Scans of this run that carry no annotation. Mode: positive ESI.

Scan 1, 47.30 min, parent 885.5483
[184.0734,0.17], [269.2253,0.07], [283.0185,1.00], [305.2466,0.07], [309.2757,0.09], [339.2878,0.19], [343.2642,0.08], [569.4969,0.07], [603.5312,0.22], [625.5172,0.64]

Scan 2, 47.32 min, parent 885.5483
[269.1509,0.02], [283.0691,0.04], [309.2164,0.01], [339.3157,0.07], [343.2411,0.04], [581.3828,0.02], [603.5826,0.04], [625.5750,1.00], [867.8135,0.05], [868.8588,0.02]

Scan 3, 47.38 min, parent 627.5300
[203.1826,0.04], [269.2361,0.07], [314.3700,0.07], [339.2909,0.16], [340.3408,0.18], [341.3022,1.00], [395.4565,0.02], [571.5362,0.07], [609.5685,0.06], [610.3951,0.04]

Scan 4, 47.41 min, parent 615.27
[239.2005,0.26], [240.2730,0.13], [340.0216,0.04], [341.0971,0.06], [342.0359,0.13], [378.3814,0.02], [559.4308,0.02], [595.5292,0.02], [596.5231,0.05], [598.0432,1.00]

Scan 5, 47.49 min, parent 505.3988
[305.3636,0.04], [379.2990,0.04], [405.4075,0.06], [433.4745,0.04], [447.6594,0.04], [459.6772,0.09], [469.4769,0.06], [487.4310,1.00], [488.4022,0.08], [497.1524,0.07]

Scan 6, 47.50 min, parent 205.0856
[123.1589,0.04], [130.1106,0.05], [135.1082,0.02], [147.0033,0.06], [149.0402,1.00], [150.9605,0.03], [159.0604,0.07], [187.1517,0.10], [188.0848,0.11], [196.7891,0.12]

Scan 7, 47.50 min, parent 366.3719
[95.0852,0.10], [97.1009,0.14], [109.1010,0.09], [111.1166,0.11], [114.0912,0.09], [135.1168,0.10], [149.1324,0.09], [331.3358,0.25], [349.3465,0.29], [366.3740,1.00]

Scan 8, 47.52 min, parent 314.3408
[254.1444,0.01], [283.3239,0.02], [296.3180,0.58], [297.3360,0.06], [314.3362,1.00]

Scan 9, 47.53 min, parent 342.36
[282.3711,1.00]

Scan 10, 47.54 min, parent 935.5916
[133.0858,0.15], [227.2029,0.08], [281.2477,0.38], [283.0186,1.00], [286.9902,0.17], [307.2640,0.07], [309.2783,0.53], [310.2813,0.10], [653.5464,0.17], [674.6499,0.09]

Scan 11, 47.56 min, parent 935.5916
[281.2904,0.18], [282.9808,0.36], [307.2704,0.12], [309.3177,0.46], [653.6307,0.17], [675.6341,1.00], [676.6939,0.30], [830.3493,0.14], [906.1173,0.51], [917.7394,0.34]

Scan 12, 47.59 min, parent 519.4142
[109.1141,0.04], [151.1902,0.07], [193.1907,0.04], [407.3310,0.03], [419.2744,0.04], [461.4492,0.06], [463.3331,0.40], [474.5146,0.06], [483.5139,0.06], [501.4572,1.00]

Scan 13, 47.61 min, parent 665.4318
[553.3732,0.03], [591.4407,0.12], [609.4170,0.38], [647.5129,1.00], [648.5101,0.01]

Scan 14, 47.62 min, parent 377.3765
[95.0852,0.09], [97.1009,0.10], [109.1010,0.18], [111.1166,0.11], [123.1167,0.22], [125.0960,0.11], [149.1324,0.10], [167.1430,0.13], [191.1795,0.10], [377.3797,1.00]

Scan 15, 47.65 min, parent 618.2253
[558.6399,0.09], [559.6050,0.09], [560.6068,0.09], [561.5219,0.10], [562.4440,0.13], [581.6206,0.10], [582.6363,0.10], [599.6021,1.00], [600.6221,0.80], [601.4879,0.16]

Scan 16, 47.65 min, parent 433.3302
[95.0852,0.08], [97.1010,0.07], [109.1009,0.11], [111.1167,0.06], [121.1016,0.05], [123.1166,0.13], [137.1328,0.04], [149.0233,1.00], [149.0598,0.05], [151.1478,0.05]

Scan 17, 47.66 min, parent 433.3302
[99.1239,0.21], [127.1194,0.70], [141.1061,0.82], [148.9773,0.40], [275.0816,1.00], [289.0785,1.00], [293.2550,0.27], [307.1179,0.30], [375.4023,0.10], [415.4726,0.66]

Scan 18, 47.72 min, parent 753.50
[309.3745,0.13], [340.2049,0.11], [379.4406,0.11], [569.4781,0.13], [570.5193,0.13], [693.4365,0.59], [694.4878,1.00], [695.5017,0.16], [735.6639,0.24], [736.4684,0.26]

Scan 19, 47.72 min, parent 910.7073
[133.0860,0.11], [184.0731,0.09], [227.2007,0.07], [255.2319,0.31], [283.0189,1.00], [283.2631,0.46], [284.0221,0.14], [311.2943,0.29], [628.5397,0.10], [650.5175,0.14]

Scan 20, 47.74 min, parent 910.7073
[255.2969,0.20], [283.1338,0.79], [311.3038,0.29], [629.6321,0.11], [649.5016,0.16], [650.4889,1.00], [651.5403,0.69], [880.4635,0.20], [892.7338,0.13], [893.7770,0.24]

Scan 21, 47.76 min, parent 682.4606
[264.2682,0.31], [458.1809,0.23], [481.2125,0.37], [482.2164,0.87], [513.2388,0.31], [514.2424,1.00], [536.2988,0.27], [538.2797,0.85], [570.3045,0.23], [592.3625,0.33]

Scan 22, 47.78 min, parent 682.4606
[341.3658,0.02], [502.7068,0.02], [569.4144,0.05], [570.2924,0.14], [592.5236,0.02], [625.3845,0.18], [626.3868,1.00], [648.5347,0.12], [664.5344,0.06], [665.4605,0.09]

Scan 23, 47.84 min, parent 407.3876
[95.0852,0.52], [109.1010,0.79], [113.0595,1.00], [123.1167,0.82], [127.0753,0.35], [137.0961,0.41], [137.1325,0.71], [151.1481,0.65], [155.1067,0.43], [407.3881,0.41]

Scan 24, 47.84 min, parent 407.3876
[225.1618,0.22], [239.2001,0.23], [253.1807,0.23], [267.2065,0.30], [281.2313,0.31], [295.2295,0.25], [309.2393,0.24], [323.2887,0.38], [361.3591,0.21], [389.3501,1.00]

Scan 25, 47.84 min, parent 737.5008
[95.0854,0.03], [155.0101,0.05], [184.0733,0.15], [199.1686,0.05], [200.1742,0.02], [227.2005,1.00], [228.2038,0.41], [255.2319,0.96], [256.2351,0.43], [283.2628,0.06]

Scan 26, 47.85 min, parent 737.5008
[184.0046,0.05], [227.1323,0.79], [228.1661,0.19], [255.2035,1.00], [256.1562,0.21], [283.2516,0.06], [475.2074,0.06], [552.5297,0.11], [719.5625,0.11], [720.5023,0.05]

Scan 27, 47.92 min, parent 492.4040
[289.1464,0.02], [418.4502,0.02], [436.3479,0.02], [437.2497,0.08], [446.4191,0.08], [447.3592,1.00], [456.5087,0.01], [473.5361,0.01], [474.4695,0.18], [475.5037,0.02]

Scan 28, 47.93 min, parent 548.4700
[205.1099,0.05], [211.2055,0.06], [227.2312,0.08], [457.3465,0.16], [473.5005,0.07], [493.2964,0.32], [502.5249,0.06], [512.5388,0.12], [530.5029,1.00], [531.5209,0.47]

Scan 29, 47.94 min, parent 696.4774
[511.2596,0.23], [527.2527,0.34], [528.2575,1.00], [536.2997,0.41], [567.3234,0.26], [584.3207,0.64], [592.3622,0.43], [623.3859,0.17], [640.3813,0.25], [648.4249,0.29]

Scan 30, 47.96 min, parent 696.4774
[584.3608,0.02], [622.3611,0.02], [639.5463,0.02], [640.4047,0.15], [647.6583,0.01], [648.4928,0.27], [679.4129,1.00], [680.3375,0.01]

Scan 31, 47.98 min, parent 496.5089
[228.1097,0.05], [433.3737,0.03], [436.4231,0.04], [439.2959,0.04], [440.2123,0.22], [441.2733,0.05], [461.4003,0.04], [478.4655,0.29], [479.3964,1.00], [496.5072,0.34]

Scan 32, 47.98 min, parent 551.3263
[95.0852,0.04], [109.1010,0.04], [123.1166,0.03], [327.0759,0.03], [383.1400,0.25], [439.2028,1.00], [495.2158,0.05], [495.2688,0.30], [532.5156,0.03], [533.5077,0.04]

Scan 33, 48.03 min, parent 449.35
[99.0792,0.23], [141.0888,0.96], [142.1492,0.68], [289.1198,0.43], [290.1647,0.92], [291.1360,0.96], [308.1865,0.26], [309.1989,0.31], [391.3669,0.27], [431.4361,1.00]

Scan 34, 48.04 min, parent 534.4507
[227.2549,0.07], [308.3474,0.05], [309.2694,0.06], [476.5339,0.15], [479.2079,0.69], [488.5542,0.07], [498.5389,0.06], [502.5540,0.05], [516.4912,1.00], [517.4941,0.34]

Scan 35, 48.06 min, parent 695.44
[184.0733,0.55], [185.0771,0.18], [509.2449,0.13], [527.2557,0.68], [535.2968,0.18], [583.3184,1.00], [591.3598,0.38], [639.3795,0.61], [647.4224,0.32], [695.4413,0.15]

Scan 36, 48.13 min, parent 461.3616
[83.0971,0.08], [113.1211,0.09], [141.1325,0.82], [148.9922,0.10], [155.0966,0.60], [289.1156,1.00], [303.1148,0.78], [307.1758,0.33], [321.1731,0.28], [443.4117,0.06]

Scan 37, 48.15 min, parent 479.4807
[109.0962,0.51], [111.0963,0.37], [123.1099,0.47], [125.1207,0.44], [137.0994,0.30], [151.1434,0.64], [165.1472,0.36], [193.1469,0.54], [443.4523,0.53], [461.4532,1.00]

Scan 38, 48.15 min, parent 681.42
[481.2133,0.14], [495.2681,0.15], [513.2373,1.00], [535.2971,0.24], [537.2759,0.32], [569.2999,0.83], [591.3597,0.26], [593.3385,0.20], [625.3644,0.22], [647.4222,0.16]

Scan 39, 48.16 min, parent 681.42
[568.5395,0.02], [569.3566,0.15], [591.3952,0.02], [624.6064,0.09], [625.3995,1.00], [626.0757,0.03], [647.4481,0.11], [663.4541,0.01]

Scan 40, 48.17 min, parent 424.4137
[270.3252,0.08], [340.4232,0.12], [365.3701,0.18], [366.3718,0.11], [368.3516,0.12], [369.1192,0.38], [379.4524,0.10], [396.4040,0.16], [406.4267,1.00], [407.4062,0.65]

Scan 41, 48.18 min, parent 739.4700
[227.2631,0.39], [256.2337,0.57], [285.0967,0.38], [375.3376,0.37], [376.2924,0.53], [603.7260,0.41], [683.5633,0.41], [720.6243,0.50], [721.5753,1.00], [722.5038,0.37]

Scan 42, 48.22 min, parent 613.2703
[221.2039,0.02], [239.2062,0.40], [340.0067,0.20], [594.0250,0.02], [594.8209,0.03], [596.1163,1.00]

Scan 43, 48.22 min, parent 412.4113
[90.0546,0.05], [95.0849,0.05], [123.1163,0.04], [301.1406,0.11], [310.3087,0.04], [338.3785,0.13], [351.3616,0.04], [352.3922,0.04], [393.4272,0.07], [394.4040,1.00]

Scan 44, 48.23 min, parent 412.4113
[167.1321,0.05], [301.2532,0.03], [338.3720,0.08], [352.4132,0.04], [359.3681,0.05], [366.3937,0.03], [377.3118,0.44], [393.4052,0.04], [394.4408,1.00], [395.3712,0.30]

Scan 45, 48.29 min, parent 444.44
[97.0516,0.15], [99.0815,0.09], [111.1178,0.07], [115.0465,1.00], [125.1443,0.08], [191.0993,0.09], [388.4323,0.07], [409.3301,0.08], [426.4098,0.21], [427.4866,0.20]

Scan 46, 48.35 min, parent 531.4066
[111.0828,0.10], [125.0997,0.03], [167.1971,0.04], [185.2055,0.03], [273.1902,0.43], [291.1729,0.31], [345.2182,1.00], [475.2570,0.06], [512.7568,0.05], [513.4165,0.52]

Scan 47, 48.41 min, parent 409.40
[111.1414,0.09], [123.1172,0.12], [137.1307,0.07], [149.1296,0.08], [191.1737,0.08], [353.3101,0.07], [367.3034,0.08], [373.4015,0.30], [391.4398,1.00], [392.4352,0.11]

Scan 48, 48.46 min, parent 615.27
[239.2699,0.21], [340.1768,0.06], [341.3204,0.05], [342.0936,0.11], [502.4485,0.02], [558.6455,0.02], [595.9753,0.03], [596.9313,0.09], [598.1116,1.00], [598.7278,0.02]

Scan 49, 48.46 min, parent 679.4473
[340.3570,0.21], [439.2031,0.23], [455.1983,0.11], [493.2502,0.10], [495.2658,0.28], [511.2607,1.00], [549.3127,0.09], [551.3288,0.09], [567.3236,0.61], [623.3864,0.14]

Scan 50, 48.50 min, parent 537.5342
[424.9881,0.07], [477.5257,0.03], [479.5210,0.02], [481.2141,0.56], [482.3332,0.07], [490.4822,0.28], [501.5675,0.05], [503.9752,0.05], [519.5352,1.00], [520.4338,0.27]

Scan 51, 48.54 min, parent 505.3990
[431.4511,0.09], [445.2705,0.10], [447.5462,0.11], [448.3787,0.08], [449.4034,0.33], [459.5378,0.09], [469.4034,0.07], [486.8467,0.09], [487.5015,1.00], [488.5885,0.09]

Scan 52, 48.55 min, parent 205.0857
[135.1168,1.00], [142.0525,0.70], [149.1339,0.98], [154.0444,0.64], [177.0923,0.93], [192.8856,0.77]

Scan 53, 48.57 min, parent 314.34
[254.2448,0.03], [269.1378,0.01], [279.3132,0.02], [296.3174,1.00], [297.1732,0.11]

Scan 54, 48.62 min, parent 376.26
[99.1017,0.13], [123.1522,0.09], [179.1134,0.10], [193.1706,0.11], [293.3141,0.65], [294.2037,0.14], [302.2438,0.28], [341.2601,0.09], [358.3490,1.00], [359.3428,0.67]

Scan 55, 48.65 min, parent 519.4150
[123.1530,0.03], [124.9935,0.03], [151.1585,0.07], [393.3960,0.04], [443.4249,0.04], [461.5196,0.04], [463.2622,0.20], [483.5084,0.08], [501.4424,1.00], [502.4120,0.05]

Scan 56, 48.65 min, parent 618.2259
[95.0855,0.07], [104.1066,0.10], [109.1011,0.08], [137.0964,0.04], [184.0747,0.04], [187.9523,0.04], [309.2799,0.09], [558.3978,0.07], [600.5967,0.05], [618.2263,1.00]

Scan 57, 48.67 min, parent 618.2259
[557.5458,0.07], [558.5188,0.12], [559.5495,0.13], [560.4827,0.12], [561.4672,0.12], [571.5378,0.06], [581.6376,0.09], [599.5819,1.00], [600.6135,0.72], [601.6453,0.06]

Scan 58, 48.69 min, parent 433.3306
[85.1079,0.48], [99.0547,0.20], [127.1204,0.74], [141.1661,0.77], [149.0421,0.33], [275.1136,0.98], [289.1122,1.00], [293.2012,0.35], [307.1809,0.36], [415.4339,0.73]

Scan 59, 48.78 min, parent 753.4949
[184.0533,0.10], [569.4666,0.15], [570.4787,0.18], [647.4298,0.06], [693.5246,0.99], [694.4640,1.00], [695.5815,0.09], [706.5928,0.11], [735.6924,0.17], [736.5291,0.11]

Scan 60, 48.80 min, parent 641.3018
[267.2234,0.07], [339.9834,0.05], [529.3648,0.09], [557.3407,0.04], [565.5037,0.05], [581.3674,0.06], [585.4888,1.00], [622.6683,0.06], [623.5276,0.38], [624.3088,0.18]

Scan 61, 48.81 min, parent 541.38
[429.2550,0.11], [485.3172,1.00], [541.3795,0.35]

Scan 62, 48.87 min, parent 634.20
[133.0861,0.34], [183.0640,0.19], [227.2005,1.00], [465.2188,0.32], [501.4652,0.19], [515.4793,0.17], [521.2784,0.25], [522.2864,0.25], [578.3429,0.28], [580.4129,0.16]

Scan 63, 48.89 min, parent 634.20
[227.2131,0.21], [377.2587,0.31], [521.3674,0.18], [573.4312,0.21], [574.6259,0.25], [577.5083,0.19], [578.5324,0.22], [615.7292,0.32], [616.6479,1.00], [617.5969,0.93]

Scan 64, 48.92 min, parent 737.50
[199.2260,0.17], [283.1928,0.20], [309.3730,0.21], [475.4122,0.18], [552.5570,1.00], [596.6326,0.31], [661.5219,0.38], [678.5250,0.50], [679.6950,0.31], [719.7028,0.37]

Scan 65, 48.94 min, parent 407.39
[225.2048,0.19], [239.2501,0.20], [253.2490,0.21], [267.2642,0.22], [281.2660,0.23], [295.2552,0.24], [309.2860,0.20], [323.3236,0.26], [337.3321,0.18], [389.4347,1.00]

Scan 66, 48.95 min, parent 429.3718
[165.1684,0.09], [173.0748,0.16], [201.1176,1.00], [219.0631,0.11], [341.0180,0.35], [341.9974,0.06], [359.0648,0.06], [373.2805,0.17], [411.3747,0.17], [412.3883,0.06]

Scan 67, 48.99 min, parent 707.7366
[184.0733,0.84], [185.0768,0.17], [186.0777,0.11], [340.0039,0.19], [341.0081,0.05], [354.3728,1.00], [567.3679,0.02], [595.3584,0.13], [651.4182,0.23], [684.2781,0.02]

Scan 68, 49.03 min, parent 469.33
[169.1346,0.02], [217.1350,0.04], [267.2892,0.02], [329.1621,0.06], [357.4095,0.02], [413.3705,0.02], [450.4519,0.05], [451.3748,0.17], [452.4245,0.05], [469.3351,1.00]

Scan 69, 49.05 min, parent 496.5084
[422.4139,0.04], [436.4800,0.03], [438.4535,0.03], [439.3521,0.05], [440.2358,0.19], [441.2552,0.03], [450.5524,0.03], [461.4364,0.05], [478.4764,0.46], [479.4338,1.00]

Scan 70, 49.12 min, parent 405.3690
[175.1753,0.02], [176.1495,0.02], [247.0902,0.02], [279.1822,0.01], [293.2475,1.00], [294.3346,0.02], [347.4093,0.02], [349.3173,0.02], [377.3950,0.02], [387.2997,0.15]

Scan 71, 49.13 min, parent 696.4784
[363.1712,0.34], [364.1751,0.31], [527.2548,0.27], [528.2584,0.67], [536.2993,0.31], [583.3181,0.24], [584.3212,1.00], [592.3624,0.33], [640.3841,0.67], [648.4249,0.22]

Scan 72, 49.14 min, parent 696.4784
[476.4546,0.01], [584.3876,0.03], [622.4619,0.02], [633.5301,0.04], [639.7438,0.05], [640.4878,0.27], [647.8268,0.01], [648.5333,0.25], [661.5716,0.01], [679.4895,1.00]

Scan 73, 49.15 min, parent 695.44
[184.0733,0.29], [221.1535,0.23], [363.1717,0.37], [419.2343,0.30], [527.2550,0.56], [583.3179,1.00], [591.3594,0.27], [639.3802,0.95], [647.4214,0.21], [695.4434,0.35]

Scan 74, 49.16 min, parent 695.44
[419.2162,0.07], [475.3527,0.08], [565.3613,0.03], [583.3486,0.13], [621.4163,0.06], [639.4165,1.00], [647.4616,0.79], [648.1422,0.03], [661.4492,0.03], [677.5241,0.07]

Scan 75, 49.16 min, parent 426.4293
[114.0912,0.12], [202.1073,0.16], [308.3308,0.11], [311.2928,0.11], [368.3525,0.13], [370.0925,0.11], [378.4091,0.12], [396.4192,1.00], [408.4180,0.14], [426.4346,0.15]

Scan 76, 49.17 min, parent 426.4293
[366.4253,0.40], [367.3083,0.03], [368.4449,0.04], [370.2579,0.14], [378.4519,0.05], [380.4600,0.09], [391.4096,0.12], [396.4138,0.61], [408.5032,0.57], [409.4115,1.00]

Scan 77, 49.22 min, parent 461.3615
[85.1182,0.34], [99.1206,0.35], [141.1459,0.75], [149.0834,0.13], [155.2038,0.64], [289.1174,1.00], [303.1381,0.88], [307.1724,0.32], [321.2417,0.30], [443.4182,0.06]

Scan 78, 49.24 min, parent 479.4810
[109.0911,0.47], [111.1389,0.35], [123.1079,0.46], [125.1453,0.42], [151.1316,0.64], [165.1489,0.31], [193.1854,0.51], [423.2521,0.54], [443.4950,0.47], [461.5089,1.00]

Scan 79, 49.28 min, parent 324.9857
[109.1476,0.18], [255.0094,0.18], [267.2723,0.50], [269.2653,0.35], [279.2443,0.20], [280.1498,0.37], [289.2617,0.28], [293.1843,0.25], [306.3620,0.43], [307.2894,1.00]

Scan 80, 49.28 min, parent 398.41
[296.3316,0.02], [298.3105,0.02], [300.3253,0.02], [326.3765,0.02], [338.3784,0.02], [354.3728,0.03], [368.3880,0.04], [370.4040,0.21], [380.3883,0.15], [398.4076,1.00]

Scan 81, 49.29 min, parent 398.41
[282.3190,0.03], [296.3301,0.09], [299.3011,0.13], [342.3287,0.09], [343.1937,0.03], [368.3967,0.18], [370.4395,0.88], [371.4489,0.06], [380.4234,1.00], [381.3608,0.23]

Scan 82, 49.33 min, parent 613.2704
[221.2558,0.01], [239.1941,0.35], [327.3361,0.15], [339.9984,0.17], [482.5430,0.01], [555.4603,0.01], [556.4266,0.02], [557.3821,0.06], [594.5970,0.14], [596.0875,1.00]

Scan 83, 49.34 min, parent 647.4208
[423.2276,0.05], [479.2909,0.21], [480.3824,0.04], [535.3630,0.32], [536.4493,0.03], [587.6830,0.02], [591.4597,1.00], [592.4809,0.02], [629.6605,0.07]

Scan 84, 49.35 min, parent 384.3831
[212.2374,0.03], [247.2425,0.01], [248.2457,0.01], [298.3109,0.01], [326.3794,0.01], [327.0804,0.01], [328.0813,0.03], [354.3732,0.12], [366.3755,0.02], [384.3854,1.00]

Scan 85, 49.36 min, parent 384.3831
[247.2839,0.17], [248.2636,0.20], [268.2831,0.14], [310.3185,0.12], [314.3705,0.09], [323.3971,0.09], [327.2299,0.08], [328.2020,0.38], [366.4224,1.00], [367.3441,0.08]

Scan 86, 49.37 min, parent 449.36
[85.0989,0.16], [141.1165,0.40], [142.1296,0.36], [289.1046,0.24], [290.1740,0.47], [291.1372,0.49], [309.2241,0.19], [391.3937,0.20], [431.4007,1.00], [433.0686,0.97]

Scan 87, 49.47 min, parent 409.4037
[111.0322,0.07], [255.2955,0.07], [269.1773,0.07], [283.1676,0.07], [325.3889,0.09], [353.3424,0.09], [367.4433,0.10], [373.4067,0.19], [391.4238,1.00], [392.4310,0.08]

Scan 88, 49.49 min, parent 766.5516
[184.1248,0.07], [375.2414,0.15], [403.4102,0.09], [580.5895,0.05], [581.6007,0.13], [625.5789,0.55], [647.5480,0.11], [679.4764,1.00], [748.6989,0.26], [749.5677,0.38]

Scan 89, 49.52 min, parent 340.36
[324.9864,0.02], [340.3570,1.00]

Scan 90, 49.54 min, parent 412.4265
[90.1250,0.02], [300.3715,0.15], [301.3419,0.03], [338.4001,0.04], [356.2985,0.05], [370.4037,0.04], [377.4564,0.02], [394.4075,1.00], [395.3720,0.10]

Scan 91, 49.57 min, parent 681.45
[513.2673,0.06], [550.3160,0.16], [551.3188,0.34], [553.3344,0.08], [569.3299,0.13], [606.3787,0.20], [607.3809,1.00], [625.3926,0.10], [663.4441,0.95], [681.4509,0.08]

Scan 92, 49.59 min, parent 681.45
[553.4200,0.02], [568.4129,0.02], [569.4496,0.06], [606.5098,0.02], [607.5152,0.07], [609.4749,0.06], [624.5157,0.11], [625.4470,0.50], [663.5021,1.00], [664.1323,0.03]

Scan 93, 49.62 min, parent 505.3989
[377.3363,0.05], [431.3679,0.06], [448.4820,0.07], [449.2848,0.29], [459.4522,0.07], [469.5454,0.10], [486.5204,0.10], [487.5120,1.00], [488.3859,0.11], [496.8738,0.06]

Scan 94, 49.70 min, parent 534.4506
[308.3703,0.06], [356.3786,0.23], [474.5025,0.08], [476.5220,0.10], [478.3456,0.11], [479.2251,0.42], [498.4244,0.07], [506.3509,0.05], [516.4850,1.00], [517.4415,0.21]

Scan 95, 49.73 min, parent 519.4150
[351.4182,0.04], [355.4346,0.09], [379.3965,0.04], [459.4539,0.08], [461.4648,0.09], [463.4429,0.14], [473.4189,0.06], [485.5473,0.04], [500.8737,0.06], [501.5305,1.00]

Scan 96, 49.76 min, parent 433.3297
[127.0984,0.70], [141.1203,0.80], [149.0164,0.51], [275.1150,1.00], [289.1154,0.92], [293.1422,0.33], [307.1922,0.26], [345.0608,0.32], [377.3790,0.23], [415.4292,0.92]

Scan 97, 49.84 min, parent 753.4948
[125.0003,0.03], [146.9816,0.18], [184.0732,1.00], [185.0779,0.06], [548.4749,0.06], [569.4515,0.04], [570.4541,0.16], [648.4285,0.10], [649.4275,0.49], [694.4476,0.04]

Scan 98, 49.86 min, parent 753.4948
[184.0214,0.29], [570.4078,0.13], [649.4244,0.28], [680.5220,0.17], [693.5041,0.57], [694.5131,0.48], [695.4946,0.12], [706.6868,0.33], [707.4894,1.00], [735.6656,0.19]

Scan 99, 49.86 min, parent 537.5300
[194.1543,0.03], [196.1697,0.03], [363.1724,0.04], [387.1711,0.05], [481.2037,0.03], [490.4997,0.06], [495.2673,0.03], [519.5242,0.74], [520.5081,0.27], [537.5336,1.00]

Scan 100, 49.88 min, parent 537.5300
[363.1551,0.02], [387.2116,0.03], [481.2869,0.08], [490.4951,0.10], [501.5189,0.03], [504.2733,0.03], [505.3934,0.02], [519.5200,1.00], [520.4736,0.24], [521.2839,0.02]

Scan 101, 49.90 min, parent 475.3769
[99.1097,0.16], [141.1302,0.22], [155.0909,0.16], [289.0613,0.19], [303.0841,0.22], [307.1477,0.29], [321.2341,0.22], [335.2782,0.16], [419.2116,1.00], [457.4464,0.41]

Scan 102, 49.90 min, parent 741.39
[146.9816,0.11], [155.0104,0.16], [162.9557,0.06], [184.0732,1.00], [185.0766,0.10], [211.0366,0.08], [558.4532,0.05], [592.3624,0.12], [648.4251,0.13], [682.4508,0.05]

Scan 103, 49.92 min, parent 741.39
[184.0593,0.09], [558.5793,0.04], [600.5976,0.04], [648.4149,0.25], [678.3019,0.05], [681.5096,0.05], [682.5060,0.45], [696.3863,1.00], [723.3813,0.22], [724.3786,0.92]

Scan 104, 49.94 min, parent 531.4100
[111.1036,0.11], [167.1859,0.05], [273.1782,0.42], [291.2012,0.31], [345.2113,1.00], [419.3721,0.04], [471.4890,0.03], [475.3398,0.23], [513.4327,0.91], [514.5172,0.03]

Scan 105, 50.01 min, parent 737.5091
[184.0882,0.20], [551.4139,0.08], [552.5264,0.54], [661.4905,0.07], [678.5587,0.16], [679.4744,1.00], [681.4356,0.09], [718.7241,0.05], [719.6317,0.27], [720.5827,0.09]

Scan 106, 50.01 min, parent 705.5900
[124.9998,0.04], [184.0733,1.00], [185.0768,0.26], [186.0775,0.12]

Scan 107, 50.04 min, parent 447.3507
[99.1297,0.26], [141.1372,0.95], [142.1851,0.45], [149.0409,0.16], [289.1546,0.73], [290.1729,1.00], [307.2120,0.20], [308.2340,0.35], [430.4684,0.18], [432.1539,0.71]

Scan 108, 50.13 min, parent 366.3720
[198.2159,0.23], [212.2124,0.50], [226.2088,0.66], [240.2504,0.85], [254.2861,0.77], [268.2682,1.00], [282.2746,0.93], [296.3287,0.82], [310.3358,0.97], [348.3720,0.39]

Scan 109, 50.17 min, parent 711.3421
[319.3702,0.03], [337.3574,0.05], [475.2673,0.04], [599.3408,0.05], [609.5206,0.03], [647.5805,0.11], [648.5096,0.98], [655.3467,0.45], [692.5541,0.06], [694.2103,1.00]

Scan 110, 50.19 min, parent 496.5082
[228.2689,0.04], [436.5170,0.14], [439.4553,0.05], [440.2564,0.24], [441.2409,0.09], [450.5366,0.06], [451.5316,0.06], [460.5637,0.05], [478.4942,0.95], [479.4547,1.00]

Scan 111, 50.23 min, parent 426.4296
[116.0704,0.03], [146.0815,0.03], [155.1191,0.03], [326.3769,0.03], [378.4095,0.11], [380.3864,0.03], [384.3835,0.45], [396.4194,1.00], [408.4189,0.30], [426.4302,0.33]

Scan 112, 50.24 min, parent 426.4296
[146.1649,0.02], [313.3672,0.02], [325.3198,0.02], [339.3983,0.02], [340.4226,0.02], [380.3839,0.07], [384.4325,0.24], [391.4535,0.06], [408.5019,0.53], [409.4428,1.00]

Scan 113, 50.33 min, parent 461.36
[99.1309,0.43], [113.1371,0.11], [149.0985,0.18], [155.1358,0.64], [195.1735,0.12], [289.1194,1.00], [303.1259,0.89], [307.2994,0.42], [321.3063,0.26], [445.1821,0.31]

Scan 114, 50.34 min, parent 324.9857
[191.2392,0.09], [213.2224,0.16], [237.1740,0.09], [241.2558,0.12], [267.3235,0.33], [269.1591,0.19], [280.2545,0.16], [289.3072,0.28], [293.2956,0.13], [307.2797,1.00]

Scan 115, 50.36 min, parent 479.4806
[109.0679,0.33], [111.0833,0.24], [123.1161,0.30], [125.0905,0.30], [151.1263,0.58], [193.1699,0.37], [423.2485,0.94], [443.4429,0.35], [461.4731,1.00], [462.4222,0.24]

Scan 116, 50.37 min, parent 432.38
[121.0165,0.07], [149.0116,0.35], [342.0561,0.24], [343.0233,0.41], [343.9815,1.00], [344.9739,0.24], [361.0368,0.10], [362.0116,0.16], [414.4415,0.23], [415.3328,0.17]

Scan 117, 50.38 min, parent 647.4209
[479.2341,0.04], [535.2967,0.24], [591.3597,0.44], [647.4217,1.00]

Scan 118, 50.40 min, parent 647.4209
[479.2687,0.03], [535.3456,0.12], [591.3900,1.00], [592.0904,0.04]

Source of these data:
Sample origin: Homo sapiens
MS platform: LTQ Orbitrap Velos
Preparation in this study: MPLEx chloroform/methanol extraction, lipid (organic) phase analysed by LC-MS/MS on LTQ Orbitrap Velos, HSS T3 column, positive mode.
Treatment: icMERS-CoV infection
Method: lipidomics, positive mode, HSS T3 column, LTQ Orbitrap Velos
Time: 48 h
Extract: MPLEx chloroform phase (lipids)
Material: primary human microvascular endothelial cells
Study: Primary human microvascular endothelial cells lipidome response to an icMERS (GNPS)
